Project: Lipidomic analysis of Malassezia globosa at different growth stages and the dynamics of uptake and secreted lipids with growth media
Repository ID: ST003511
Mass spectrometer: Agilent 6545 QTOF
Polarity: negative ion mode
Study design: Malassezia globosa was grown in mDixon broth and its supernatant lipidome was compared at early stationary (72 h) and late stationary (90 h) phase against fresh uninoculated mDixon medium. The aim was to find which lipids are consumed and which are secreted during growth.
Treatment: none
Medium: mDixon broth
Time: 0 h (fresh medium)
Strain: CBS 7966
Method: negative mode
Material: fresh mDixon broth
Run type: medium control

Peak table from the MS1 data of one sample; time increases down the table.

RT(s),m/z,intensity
105,264.966,1.1e3
105,387.256,1.3e3
105,425.248,1.0e3
106,434.292,1.3e3
107,116.026,1.3e3
107,134.037,1.2e3
107,285.208,2.5e3
107,487.284,1.1e3
108,146.965,1.2e3
109,221.800,1.2e3
109,176.020,1.1e3
109,171.832,1.6e3
109,225.795,1.2e3
110,125.900,2.9e3
111,139.007,2.7e3
111,341.234,1.4e3
111,354.267,1.2e3
111,843.600,1.2e3
112,479.302,2.6e3
112,434.296,2.2e3
112,471.270,2.1e3
112,480.303,1.6e3
112,527.301,1.5e3
112,478.304,1.4e3
112,498.289,1.2e3
112,321.211,1.1e3
112,381.247,1.1e3
112,449.328,1.8e3
112,381.233,1.8e3
112,717.480,1.6e3
112,826.588,1.5e3
112,703.464,1.5e3
112,542.296,1.4e3
112,303.201,1.3e3
112,526.304,1.1e3
112,449.245,1.1e3
112,731.495,1.1e3
112,243.198,1.1e3
112,549.304,1.1e3
112,821.534,1.1e3
112,1213.819,1.0e3
112,421.228,2.9e3
112,551.289,2.9e3
112,579.298,2.4e3
112,781.563,2.3e3
112,808.578,2.2e3
112,275.169,1.8e3
112,578.302,1.7e3
112,454.282,1.6e3
112,459.274,1.5e3
112,425.259,1.4e3
112,397.228,1.4e3
112,1219.836,1.2e3
112,395.263,1.1e3
112,593.295,1.1e3
113,309.209,2.3e3
113,337.207,2.3e3
113,353.202,1.8e3
113,550.291,1.5e3
113,811.576,3.3e3
113,553.300,1.3e3
113,343.251,3.1e3
113,839.604,1.3e3
114,510.308,2.1e3
114,483.295,1.2e3
114,174.828,1.3e3
114,275.203,1.1e3
114,109.041,2.2e3
115,221.800,1.3e3
115,185.119,1.1e3
115,337.220,1.0e3
115,167.836,2.0e3
115,119.025,1.4e3
116,223.798,1.4e3
116,155.874,1.2e3
117,169.834,1.7e3
117,171.832,1.2e3
119,291.197,1.2e3
120,337.206,3.3e3
120,343.287,1.4e3
120,449.244,1.1e3
120,115.920,1.0e3
120,327.182,2.3e3
120,542.297,1.5e3
120,527.300,1.4e3
120,705.469,1.4e3
120,441.254,1.2e3
120,850.571,1.2e3
120,285.208,1.1e3
120,807.568,2.4e3
120,852.570,1.8e3
120,526.301,1.4e3
120,879.583,1.3e3
121,580.302,3.2e3
121,471.271,2.7e3
121,504.301,2.5e3
121,477.285,2.2e3
121,831.559,2.1e3
121,431.267,1.7e3
121,703.514,1.5e3
121,497.292,1.4e3
121,576.302,1.1e3
121,422.231,1.1e3
121,341.233,1.1e3
121,489.304,3.1e3
121,480.303,2.7e3
121,532.296,2.4e3
121,525.287,2.1e3
121,510.295,1.3e3
121,499.291,1.2e3
121,488.308,1.2e3
121,476.302,3.2e3
121,511.293,2.4e3
121,1213.819,2.3e3
121,778.501,2.0e3
121,854.582,1.8e3
121,1312.286,1.8e3
121,480.219,1.5e3
121,777.853,1.4e3
121,777.990,1.2e3
121,1210.859,1.2e3
122,489.262,3.1e3
122,533.293,2.9e3
122,388.424,2.4e3
122,554.301,2.1e3
122,508.295,2.0e3
122,777.711,1.8e3
122,777.769,1.5e3
122,473.269,1.3e3
122,1205.841,1.3e3
122,778.819,1.2e3
122,821.535,3.0e3
122,777.529,2.5e3
122,581.298,2.1e3
122,845.500,2.1e3
122,777.653,2.1e3
122,777.728,1.9e3
122,777.746,1.7e3
122,778.721,1.6e3
122,778.611,1.6e3
122,777.791,1.5e3
122,123.012,1.5e3
122,529.300,1.4e3
122,778.690,1.3e3
122,493.181,1.1e3
122,819.556,1.1e3
122,842.621,1.0e3
122,777.549,2.4e3
122,577.303,2.4e3
122,553.298,2.3e3
122,462.292,2.0e3
122,777.633,2.0e3
122,1186.868,1.9e3
122,1209.856,1.5e3
122,778.780,1.3e3
122,777.914,1.2e3
122,838.583,1.2e3
122,787.645,1.2e3
122,1603.153,1.1e3
123,353.202,2.6e3
123,1214.821,2.2e3
123,509.291,1.6e3
123,477.306,1.5e3
123,838.588,1.2e3
123,1239.819,1.1e3
123,506.296,3.3e3
123,341.197,1.7e3
123,1254.866,1.7e3
123,549.292,1.5e3
123,1223.849,1.3e3
123,556.301,1.3e3
123,524.290,1.3e3
123,456.289,1.2e3
123,705.532,1.1e3
123,785.421,1.9e3
123,1219.835,1.8e3
123,457.274,1.8e3
123,792.570,1.6e3
123,549.303,1.5e3
123,1245.833,1.3e3
123,239.096,1.2e3
123,849.570,1.1e3
124,498.290,3.0e3
124,732.498,2.6e3
124,381.234,2.6e3
124,851.570,1.6e3
124,527.150,1.5e3
124,491.211,1.5e3
124,835.571,1.4e3
124,1628.093,1.2e3
124,229.182,1.2e3
124,514.329,1.1e3
124,525.305,1.0e3
124,459.274,2.7e3
124,1253.865,2.0e3
124,761.559,1.6e3
124,317.214,1.1e3
124,335.224,1.1e3
124,878.583,1.1e3
124,275.170,3.1e3
124,303.201,1.6e3
124,397.228,1.5e3
124,425.259,1.4e3
124,881.580,1.4e3
124,1252.866,1.3e3
124,341.201,1.2e3
124,472.273,1.1e3
125,139.007,3.1e3
125,478.303,2.0e3
125,321.211,1.9e3
125,506.292,1.7e3
125,519.353,1.4e3
125,548.308,1.3e3
125,822.590,3.4e3
125,421.228,3.2e3
125,298.157,1.5e3
125,395.265,1.4e3
125,689.446,1.3e3
125,476.265,1.6e3
125,523.303,1.4e3
126,449.245,1.7e3
126,493.293,1.2e3
126,271.229,1.8e3
126,267.197,2.5e3
126,241.181,1.3e3
127,309.208,2.2e3
127,707.547,1.6e3
127,387.294,1.1e3
127,351.232,1.2e3
128,341.252,3.2e3
129,109.041,1.6e3
129,138.860,1.1e3
130,447.313,3.2e3
130,389.271,2.7e3
132,114.937,1.1e3
132,284.224,2.9e3
133,255.234,1.2e3
133,249.021,1.1e3
133,311.223,1.9e3
134,116.026,1.3e3
134,140.025,1.1e3
135,223.798,1.8e3
135,450.332,1.3e3
136,284.269,1.5e3
137,449.329,3.0e3
137,299.224,1.1e3
138,295.229,1.7e3
138,389.271,1.7e3
139,233.155,1.4e3
140,347.259,1.1e3
141,221.800,1.3e3
144,221.025,1.4e3
144,271.229,1.2e3
144,167.836,2.0e3
145,132.013,2.2e3
145,264.966,1.0e3
146,105.017,1.2e3
146,419.281,3.3e3
146,243.197,3.0e3
147,417.266,1.5e3
148,339.237,2.4e3
150,293.213,2.0e3
150,334.240,1.9e3
151,269.213,1.0e3
152,295.246,1.3e3
153,299.223,1.7e3
153,343.250,1.7e3
154,463.345,1.8e3
154,174.828,1.2e3
154,419.282,3.1e3
154,171.832,1.6e3
155,203.017,2.1e3
156,146.966,1.1e3
156,125.900,2.7e3
158,269.213,1.1e3
161,157.871,1.2e3
162,299.224,2.3e3
162,360.255,1.9e3
163,298.241,1.9e3
163,339.236,1.3e3
163,271.229,1.2e3
163,174.024,1.2e3
163,269.213,1.0e3
164,251.202,3.0e3
164,297.244,2.1e3
164,129.020,1.1e3
164,293.179,1.1e3
164,264.967,1.2e3
165,310.240,2.6e3
166,255.233,1.5e3
167,107.025,1.6e3
170,109.041,1.4e3
171,139.007,1.3e3
171,130.996,1.2e3
171,487.268,1.1e3
172,580.123,1.6e3
172,312.173,1.6e3
172,420.324,2.1e3
172,507.297,1.9e3
172,155.874,1.8e3
172,582.121,1.4e3
172,339.201,3.0e3
172,341.252,2.9e3
172,311.169,2.8e3
172,271.229,2.7e3
172,718.533,1.3e3
172,861.550,1.2e3
172,421.228,1.1e3
173,384.256,2.3e3
173,269.213,1.9e3
173,533.286,1.5e3
173,535.289,1.4e3
173,482.278,1.3e3
173,717.534,1.3e3
173,385.259,2.2e3
173,293.177,1.7e3
175,339.328,1.1e3
176,249.021,1.1e3
177,171.831,1.6e3
179,176.020,1.1e3
179,797.559,1.7e3
181,399.251,1.2e3
181,424.271,1.1e3
182,499.094,1.3e3
182,421.234,1.1e3
182,225.796,1.4e3
182,497.097,1.1e3
183,197.808,1.1e3
183,323.260,1.7e3
184,269.213,1.6e3
184,284.269,1.3e3
185,854.580,1.5e3
185,119.025,1.4e3
185,983.991,1.1e3
186,797.559,1.7e3
187,271.229,1.7e3
187,433.297,2.6e3
190,257.213,2.8e3
191,220.027,1.2e3
192,177.016,1.2e3
194,105.018,1.1e3
194,174.829,1.3e3
197,341.252,2.7e3
200,313.240,1.3e3
201,291.197,2.6e3
201,296.232,2.1e3
202,264.967,1.1e3
202,323.260,2.2e3
203,133.009,2.3e3
204,955.971,2.2e3
206,218.031,1.1e3
206,116.025,1.4e3
209,175.022,1.3e3
212,174.828,1.7e3
214,296.233,2.7e3
214,265.149,1.2e3
215,436.317,3.1e3
216,350.271,1.6e3
216,199.171,1.4e3
217,431.318,1.1e3
217,157.015,1.5e3
217,219.029,1.1e3
219,221.800,1.7e3
219,362.272,2.8e3
219,155.874,1.5e3
220,168.836,2.5e3
220,132.013,2.1e3
220,187.003,1.1e3
220,201.022,1.3e3
221,795.542,1.6e3
222,233.009,1.2e3
222,249.022,1.3e3
222,227.203,1.9e3
222,175.003,1.2e3
223,269.213,2.0e3
224,425.269,1.3e3
224,473.098,2.1e3
224,397.233,1.7e3
224,339.256,1.6e3
224,399.274,1.6e3
224,400.270,3.0e3
224,311.169,2.3e3
225,647.500,1.5e3
225,370.215,1.2e3
225,337.256,1.1e3
225,356.263,2.7e3
225,339.201,2.1e3
225,426.249,1.5e3
225,105.017,1.3e3
225,268.265,1.2e3
225,348.232,2.9e3
225,338.252,2.6e3
225,426.266,1.9e3
225,139.007,1.1e3
226,375.251,3.3e3
226,451.308,2.0e3
227,380.243,1.7e3
228,163.909,1.1e3
230,178.019,1.1e3
230,246.027,1.2e3
